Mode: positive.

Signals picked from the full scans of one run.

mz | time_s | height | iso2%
520.708 | 1154 | 7.7e4 | -
744.664 | 1154 | 7.2e4 | -
195.123 | 1154 | 6.6e4 | -
302.809 | 1154 | 5.7e4 | -
522.770 | 1154 | 5.4e4 | -
422.814 | 1154 | 5.0e4 | -
866.601 | 1154 | 4.5e4 | -
478.716 | 1154 | 4.4e4 | -
346.837 | 1154 | 4.3e4 | -
398.769 | 1156 | 2.5e5 | -
460.770 | 1156 | 1.9e5 | -
436.725 | 1156 | 1.2e5 | -
622.725 | 1156 | 1.2e5 | -
660.682 | 1156 | 8.8e4 | -
462.767 | 1156 | 7.7e4 | -
362.811 | 1156 | 6.9e4 | -
429.239 | 1156 | 6.3e4 | -
558.663 | 1156 | 6.0e4 | -
176.882 | 1156 | 5.5e4 | -
562.724 | 1156 | 5.3e4 | -
682.662 | 1156 | 4.9e4 | -
608.751 | 1156 | 4.5e4 | -
176.938 | 1156 | 4.4e4 | -
804.600 | 1156 | 4.1e4 | -
354.779 | 1157 | 3.4e5 | -
316.785 | 1157 | 2.2e5 | -
180.871 | 1157 | 2.1e5 | -
356.777 | 1157 | 1.2e5 | -
176.867 | 1157 | 8.9e4 | -
138.920 | 1159 | 1.6e5 | -
278.829 | 1159 | 1.4e5 | -
400.767 | 1159 | 9.0e4 | -
438.723 | 1159 | 5.9e4 | -
782.619 | 1159 | 5.4e4 | -
276.831 | 1161 | 4.9e5 | -
232.841 | 1161 | 4.8e5 | -
376.787 | 1161 | 2.8e5 | -
370.753 | 1161 | 1.6e5 | -
414.743 | 1161 | 1.5e5 | -
234.840 | 1161 | 1.5e5 | -
